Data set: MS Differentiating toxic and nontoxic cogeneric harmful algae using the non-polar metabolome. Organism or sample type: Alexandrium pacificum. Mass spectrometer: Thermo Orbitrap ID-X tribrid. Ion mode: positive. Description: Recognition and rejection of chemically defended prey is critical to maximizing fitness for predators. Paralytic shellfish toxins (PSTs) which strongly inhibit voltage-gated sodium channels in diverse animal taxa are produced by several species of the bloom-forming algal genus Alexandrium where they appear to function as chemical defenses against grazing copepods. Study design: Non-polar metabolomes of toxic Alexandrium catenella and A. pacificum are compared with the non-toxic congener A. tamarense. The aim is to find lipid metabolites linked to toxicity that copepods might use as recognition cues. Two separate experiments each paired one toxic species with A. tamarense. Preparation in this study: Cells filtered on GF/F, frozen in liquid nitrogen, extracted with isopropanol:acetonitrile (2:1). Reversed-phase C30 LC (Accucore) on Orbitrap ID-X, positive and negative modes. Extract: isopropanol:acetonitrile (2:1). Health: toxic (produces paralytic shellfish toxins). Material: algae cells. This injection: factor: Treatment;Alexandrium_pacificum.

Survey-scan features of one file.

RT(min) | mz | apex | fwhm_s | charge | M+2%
1.94 | 707.398 | 7.8e5 | 3 | 1 | -
1.94 | 730.474 | 7.2e5 | 3 | 1 | -
1.94 | 546.400 | 6.4e5 | 4 | 1 | -
1.94 | 468.405 | 4.6e5 | 6 | 1 | -
1.94 | 402.358 | 1.1e6 | 4 | 1 | -
1.94 | 502.374 | 6.2e5 | 4 | 1 | -
1.94 | 492.353 | 5.2e5 | 4 | - | -
1.96 | 372.347 | 2.8e6 | 3 | 1 | 2
1.96 | 442.389 | 1.4e6 | 5 | 1 | 4
1.96 | 428.373 | 6.6e5 | 4 | 1 | -
1.96 | 484.436 | 6.2e5 | 4 | 1 | -
1.96 | 470.420 | 4.8e5 | 4 | 1 | -
1.96 | 458.348 | 4.2e5 | 4 | 1 | -
1.97 | 470.384 | 2.3e6 | 2 | 1 | -
1.97 | 325.358 | 9.4e5 | 3 | 1 | -
1.97 | 337.237 | 8.5e5 | 3 | 1 | -
1.97 | 400.342 | 8.0e5 | 7 | 1 | -
1.97 | 369.264 | 6.3e5 | 3 | 1 | -
1.97 | 386.290 | 5.4e5 | 3 | 1 | -
1.97 | 365.269 | 5.0e5 | 3 | 1 | -
1.97 | 391.246 | 4.6e5 | 2 | 1 | -
1.97 | 397.331 | 4.3e5 | 6 | - | -
1.97 | 442.353 | 3.8e5 | 3 | - | -
1.98 | 402.300 | 7.1e5 | 2 | 1 | -
1.98 | 341.247 | 4.4e5 | 8 | - | -
1.99 | 357.242 | 6.3e5 | 3 | 1 | -
2.01 | 757.039 | 6.7e5 | 3 | 2 | -
2.01 | 1002.224 | 6.6e5 | 2 | - | -
2.01 | 173.448 | 5.3e5 | 5 | - | -
2.01 | 534.381 | 3.9e5 | 3 | - | -
2.01 | 487.301 | 3.8e5 | 3 | - | -
2.02 | 580.343 | 7.7e5 | 5 | 1 | -
2.02 | 528.330 | 4.6e5 | 3 | - | -
2.02 | 493.476 | 3.7e5 | 3 | - | -
2.03 | 1142.711 | 4.4e5 | 3 | - | -
2.03 | 173.449 | 3.7e5 | 5 | - | -
2.04 | 613.352 | 1.7e6 | 3 | 1 | -
2.04 | 377.236 | 9.0e5 | 3 | 1 | -
2.04 | 526.431 | 5.2e5 | 6 | - | -
2.04 | 1278.745 | 4.8e5 | 3 | - | -
2.04 | 776.573 | 4.4e5 | 3 | - | -
2.04 | 648.891 | 4.2e5 | 3 | - | -
2.05 | 648.390 | 2.2e6 | 4 | 1 | 10
2.05 | 311.294 | 6.6e5 | 3 | - | -
2.05 | 510.342 | 6.3e5 | 2 | 1 | -
2.06 | 688.521 | 5.8e5 | 3 | 1 | -
2.06 | 538.374 | 5.3e5 | 3 | 1 | -
2.06 | 644.494 | 5.8e5 | 3 | 1 | -
2.06 | 482.405 | 4.9e5 | 6 | 1 | -
2.06 | 580.421 | 4.2e5 | 3 | 1 | -
2.06 | 570.457 | 4.2e5 | 6 | - | -
2.07 | 398.363 | 1.1e6 | 6 | 1 | -
2.07 | 516.389 | 1.0e6 | 3 | 1 | -
2.07 | 530.348 | 1.0e6 | 3 | 1 | -
2.07 | 600.468 | 7.1e5 | 3 | 1 | -
2.07 | 512.431 | 5.2e5 | 20 | - | -
2.07 | 498.415 | 4.8e5 | 15 | - | -
2.07 | 588.411 | 4.5e5 | 4 | 1 | -
2.08 | 430.389 | 4.1e5 | 3 | - | -
2.08 | 438.379 | 4.1e5 | 6 | - | -
2.08 | 385.343 | 4.0e5 | 3 | - | -
2.08 | 607.183 | 3.7e5 | 3 | - | -
2.09 | 438.288 | 9.7e5 | 3 | 1 | -
2.09 | 556.442 | 6.7e5 | 3 | 1 | 24
2.09 | 472.363 | 6.3e5 | 3 | 1 | -
2.10 | 415.212 | 1.2e6 | 3 | 1 | -
2.10 | 512.416 | 7.9e5 | 3 | 1 | -
2.10 | 587.321 | 6.5e5 | 3 | 1 | 107
2.10 | 410.257 | 5.2e5 | 3 | 1 | -
2.11 | 285.290 | 3.5e6 | 3 | 1 | -
2.11 | 309.242 | 3.8e5 | 6 | 1 | -
2.12 | 635.466 | 1.3e6 | 3 | 1 | -
2.12 | 735.498 | 1.1e6 | 3 | 1 | -
2.12 | 468.389 | 7.4e5 | 3 | 1 | -
2.12 | 414.358 | 7.3e5 | 6 | 1 | -
2.12 | 653.477 | 6.4e5 | 2 | - | -
2.12 | 630.511 | 5.6e5 | 2 | - | -
2.12 | 658.542 | 4.9e5 | 2 | 1 | -
2.12 | 626.426 | 4.7e5 | 4 | 1 | -
2.12 | 676.553 | 3.8e5 | 2 | - | -
2.13 | 424.363 | 6.6e5 | 3 | 1 | -
2.13 | 730.543 | 4.8e5 | 4 | 1 | -
2.13 | 399.377 | 4.3e5 | 3 | - | -
2.13 | 758.574 | 3.9e5 | 3 | - | -
2.14 | 468.441 | 1.2e6 | 4 | 1 | -
2.14 | 576.332 | 1.2e6 | 3 | 1 | -
2.14 | 381.336 | 9.6e5 | 3 | 1 | -
2.14 | 426.394 | 8.7e5 | 4 | 1 | -
2.14 | 380.337 | 4.7e5 | 3 | - | -
2.15 | 618.379 | 2.7e6 | 3 | 1 | -
2.15 | 640.442 | 1.2e6 | 4 | 1 | -
2.15 | 548.301 | 1.0e6 | 3 | 1 | -
2.15 | 632.395 | 9.8e5 | 3 | 1 | -
2.15 | 531.274 | 9.8e5 | 3 | 1 | -
2.15 | 856.557 | 8.8e5 | 3 | 1 | 16
2.15 | 482.457 | 8.1e5 | 4 | 1 | -
2.15 | 730.531 | 5.8e5 | 3 | 1 | -
2.15 | 930.578 | 3.8e5 | 3 | - | -
2.16 | 403.284 | 2.2e6 | 3 | 1 | -
2.16 | 631.363 | 1.4e6 | 3 | 1 | -
2.16 | 835.529 | 1.3e6 | 3 | 1 | -
2.16 | 660.429 | 1.2e6 | 3 | 1 | -
2.16 | 456.405 | 8.9e5 | 12 | 1 | -
2.16 | 590.351 | 7.8e5 | 3 | 1 | -
2.16 | 853.540 | 6.3e5 | 2 | 1 | -
2.16 | 848.584 | 6.2e5 | 2 | - | -
2.16 | 830.574 | 5.7e5 | 3 | 1 | -
2.16 | 870.572 | 5.1e5 | 3 | 1 | -
2.16 | 446.307 | 4.9e5 | 2 | - | -
2.16 | 858.605 | 4.3e5 | 2 | - | -
2.16 | 433.329 | 4.2e5 | 3 | - | -
2.16 | 674.445 | 4.0e5 | 3 | 1 | -
2.16 | 876.616 | 3.7e5 | 2 | - | -
2.17 | 613.352 | 3.2e6 | 3 | 1 | 9
2.17 | 718.468 | 2.6e6 | 3 | 1 | 16
2.17 | 732.484 | 1.6e6 | 3 | 1 | 20
2.17 | 642.479 | 1.4e6 | 3 | 1 | -
2.17 | 686.505 | 1.1e6 | 3 | 1 | -
2.17 | 440.410 | 6.8e5 | 4 | 1 | -
2.17 | 311.237 | 6.6e5 | 3 | - | -
2.17 | 1055.622 | 6.1e5 | 2 | 1 | -
2.17 | 744.505 | 5.8e5 | 4 | 1 | -
2.17 | 352.321 | 5.8e5 | 8 | 1 | -
2.17 | 1061.565 | 4.8e5 | 2 | - | -
2.17 | 353.305 | 4.7e5 | 3 | - | -
2.17 | 454.389 | 4.4e5 | 6 | 1 | -
2.17 | 570.473 | 4.3e5 | 20 | - | -
2.17 | 556.457 | 4.1e5 | 10 | 1 | -
2.18 | 637.305 | 2.2e6 | 3 | 1 | -
2.18 | 854.493 | 1.9e6 | 3 | 1 | 13
2.18 | 598.453 | 1.9e6 | 3 | 1 | -
2.18 | 312.363 | 1.0e6 | 3 | 1 | -
2.18 | 428.373 | 8.3e5 | 9 | - | -
2.18 | 659.287 | 8.2e5 | 3 | 1 | -
2.18 | 710.395 | 6.0e5 | 3 | 1 | -
2.18 | 496.436 | 4.9e5 | 10 | 1 | -
2.18 | 702.536 | 4.5e5 | 6 | 1 | -
2.18 | 681.343 | 4.0e5 | 3 | - | -
2.18 | 1318.661 | 3.7e5 | 2 | 1 | -
2.19 | 656.452 | 2.2e6 | 3 | 1 | -
2.19 | 554.426 | 1.8e6 | 3 | 1 | -
2.19 | 980.558 | 7.4e5 | 4 | 1 | -
2.19 | 658.510 | 6.0e5 | 6 | 1 | -
2.19 | 510.364 | 4.4e5 | 3 | - | -
2.20 | 353.389 | 1.5e6 | 4 | 1 | -
2.20 | 510.400 | 8.3e5 | 3 | 1 | -
2.20 | 369.348 | 6.7e5 | 4 | 1 | -
2.20 | 526.447 | 4.4e5 | 22 | - | -
2.21 | 311.258 | 2.9e6 | 3 | 1 | -
2.21 | 356.316 | 2.3e6 | 3 | 1 | -
2.21 | 614.484 | 6.8e5 | 6 | 1 | -
2.21 | 584.416 | 6.1e5 | 3 | 1 | -
2.21 | 516.389 | 6.0e5 | 3 | 1 | -
2.21 | 279.232 | 5.8e5 | 3 | 1 | -
2.21 | 333.240 | 4.9e5 | 3 | - | -
2.21 | 552.499 | 4.9e5 | 6 | 1 | -
2.22 | 412.379 | 8.9e5 | 4 | 1 | -
2.22 | 570.458 | 8.1e5 | 6 | 1 | -
2.22 | 510.452 | 7.1e5 | 8 | 1 | -
2.22 | 466.374 | 7.0e5 | 3 | 1 | -
2.22 | 454.425 | 6.9e5 | 9 | 1 | -
2.22 | 369.384 | 6.3e5 | 3 | 1 | -
2.22 | 540.462 | 5.1e5 | 21 | 1 | -
2.22 | 524.467 | 5.0e5 | 13 | 1 | -
2.22 | 868.509 | 5.0e5 | 3 | 1 | -
2.22 | 351.253 | 4.2e5 | 3 | - | -
2.22 | 468.405 | 3.8e5 | 10 | - | -
2.23 | 484.436 | 1.4e6 | 7 | 1 | -
2.23 | 470.420 | 1.0e6 | 7 | 1 | -
2.23 | 512.467 | 7.0e5 | 9 | 1 | -
2.23 | 568.494 | 4.5e5 | 18 | 1 | -
2.24 | 430.389 | 2.4e6 | 3 | 1 | -
2.24 | 526.431 | 8.5e5 | 6 | 1 | -
2.24 | 526.483 | 7.7e5 | 5 | 1 | -
2.24 | 439.378 | 5.0e5 | 8 | 1 | -
2.24 | 554.345 | 3.9e5 | 6 | 1 | -
2.25 | 442.389 | 1.1e6 | 8 | 1 | -
2.25 | 482.405 | 1.0e6 | 3 | 1 | -
2.25 | 461.360 | 5.0e5 | 4 | 1 | -
2.25 | 772.521 | 4.4e5 | 3 | 1 | -
2.25 | 542.478 | 4.3e5 | 13 | - | -
2.25 | 514.447 | 3.8e5 | 14 | - | -
2.26 | 554.176 | 6.9e5 | 4 | 1 | -
2.26 | 882.609 | 5.6e5 | 4 | 1 | -
2.26 | 582.207 | 5.2e5 | 2 | - | -
2.26 | 680.473 | 4.6e5 | 3 | 1 | -
2.27 | 884.588 | 3.5e6 | 3 | 1 | 17
2.27 | 438.379 | 7.6e5 | 3 | 1 | -
2.27 | 500.431 | 4.2e5 | 12 | 1 | -
2.27 | 848.631 | 4.2e5 | 3 | - | -
2.27 | 893.558 | 3.8e5 | 2 | - | -
2.28 | 647.441 | 4.6e5 | 3 | 2 | -
2.28 | 669.454 | 4.1e5 | 3 | 2 | -
2.29 | 289.216 | 1.0e6 | 3 | 1 | -
2.29 | 760.578 | 6.0e5 | 3 | 1 | -
2.29 | 394.353 | 5.5e5 | 3 | - | -
2.29 | 625.428 | 4.0e5 | 4 | - | -
2.29 | 407.436 | 6.2e5 | 4 | 1 | -
2.29 | 603.415 | 5.1e5 | 4 | 2 | -
2.30 | 716.552 | 7.1e5 | 3 | 1 | -
